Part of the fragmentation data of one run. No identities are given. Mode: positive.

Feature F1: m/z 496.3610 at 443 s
strong (>30%): 104.1078 184.0734
medium (5-30%): 185.0764 478.3282 479.3331
weak (<5%): 86.0968 105.1110 258.1117 313.2736 480.3306

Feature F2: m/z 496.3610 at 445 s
strong (>30%): 104.1078 184.0743
medium (5-30%): 185.0774 478.3289 479.3327
weak (<5%): 86.0964 105.1110 258.1107 313.2720 480.3354

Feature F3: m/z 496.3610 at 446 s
strong (>30%): 104.1076 184.0748
medium (5-30%): 185.0761 478.3268 479.3328
weak (<5%): 86.0966 105.1115 236.1497 258.1114 313.2734

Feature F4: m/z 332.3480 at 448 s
strong (>30%): 91.0545 240.2696 252.8814
medium (5-30%): 92.0571 234.8722 241.2723
weak (<5%): 250.8793

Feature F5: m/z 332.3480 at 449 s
strong (>30%): 91.0557 240.2691 252.8800
medium (5-30%): 234.8698 241.2707 249.8801

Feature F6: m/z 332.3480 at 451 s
strong (>30%): 91.0547 240.2698 252.8817
medium (5-30%): 234.8710 241.2720 249.8781

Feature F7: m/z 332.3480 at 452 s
strong (>30%): 91.0545 240.2688 252.8817
medium (5-30%): 202.0654 234.8713 241.2719 249.8772 250.8792

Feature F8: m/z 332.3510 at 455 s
strong (>30%): 91.0552 240.2699 252.8812
medium (5-30%): 234.8732 241.2740 245.8783 249.8790 250.8809 294.2429
weak (<5%): 206.1313

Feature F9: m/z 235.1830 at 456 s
strong (>30%): 179.1075 195.9300
medium (5-30%): 57.0707 136.9310 154.9040 177.9167 177.9251 180.1106 195.0894 197.9276

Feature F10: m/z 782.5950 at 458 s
strong (>30%): 184.0742
medium (5-30%): 185.0783
weak (<5%): 186.0780 547.0849 605.4158 623.4215

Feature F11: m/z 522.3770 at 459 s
strong (>30%): 104.1079 184.0740 504.3462
medium (5-30%): 185.0775 505.3484
weak (<5%): 86.0967 105.1103 258.1100 339.2902 506.3512

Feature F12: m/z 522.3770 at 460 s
strong (>30%): 104.1079 184.0739
medium (5-30%): 185.0778 504.3453 505.3470
weak (<5%): 86.0976 105.1100 258.1109 339.2900 506.3500

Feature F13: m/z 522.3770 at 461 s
strong (>30%): 104.1074 184.0739
medium (5-30%): 185.0788 504.3470 505.3463
weak (<5%): 86.0973 105.1109 258.1122 339.2904 506.3495

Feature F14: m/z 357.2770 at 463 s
strong (>30%): 317.2084
medium (5-30%): 111.1147 216.8904 234.9035 236.8532 246.2279 264.2477 304.0766 318.2154 339.2908

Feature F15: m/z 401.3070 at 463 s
strong (>30%): 119.0553 239.2377 283.2658 311.2999 321.6736
medium (5-30%): 97.1003 240.2395 320.1997 328.0080 361.2267

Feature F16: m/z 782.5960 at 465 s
strong (>30%): 184.0742
weak (<5%): 185.0775 547.0804 623.4280

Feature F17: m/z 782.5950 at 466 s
strong (>30%): 184.0740
medium (5-30%): 185.0774
weak (<5%): 186.0770 663.3110

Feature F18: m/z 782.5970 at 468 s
strong (>30%): 184.0741
medium (5-30%): 185.0773
weak (<5%): 184.1079 547.0847

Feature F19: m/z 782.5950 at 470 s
strong (>30%): 184.0737
medium (5-30%): 185.0781
weak (<5%): 623.4286

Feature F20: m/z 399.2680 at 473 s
strong (>30%): 199.0731 299.1620
medium (5-30%): 57.0696 83.0870 101.0969 143.0105 200.0756 300.1646 357.1479
weak (<5%): 358.1470

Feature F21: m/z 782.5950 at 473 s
strong (>30%): 184.0741
medium (5-30%): 185.0770

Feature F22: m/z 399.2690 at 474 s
strong (>30%): 199.0730 299.1619
medium (5-30%): 83.0865 101.0968 143.0099 243.1004 283.2625 300.1640 357.1468 358.1476

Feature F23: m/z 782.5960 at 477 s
strong (>30%): 184.0742
medium (5-30%): 185.0769
weak (<5%): 547.0853

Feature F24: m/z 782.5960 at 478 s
strong (>30%): 184.0739
medium (5-30%): 185.0773
weak (<5%): 245.1380 505.3551

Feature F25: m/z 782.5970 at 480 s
strong (>30%): 184.0742
weak (<5%): 185.0772 186.0794 227.1258 245.1398 335.2605 505.3539 506.3615

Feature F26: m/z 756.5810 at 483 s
strong (>30%): 184.0741
medium (5-30%): 185.0764

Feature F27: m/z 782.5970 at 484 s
strong (>30%): 184.0741
medium (5-30%): 185.0778
weak (<5%): 245.1374 335.2567 505.3506

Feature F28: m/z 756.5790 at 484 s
strong (>30%): 184.0740
medium (5-30%): 185.0785

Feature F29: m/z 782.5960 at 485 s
strong (>30%): 184.0738
medium (5-30%): 185.0753
weak (<5%): 245.1360 335.2593 505.3488

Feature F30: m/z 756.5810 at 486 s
strong (>30%): 184.0741
medium (5-30%): 185.0767

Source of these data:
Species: Camellia sinensis
Study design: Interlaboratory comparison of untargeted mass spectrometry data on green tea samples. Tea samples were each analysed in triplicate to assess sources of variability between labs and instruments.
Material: green tea
Dataset: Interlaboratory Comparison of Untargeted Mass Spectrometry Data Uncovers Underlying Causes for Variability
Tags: natural products, green tea, comparison
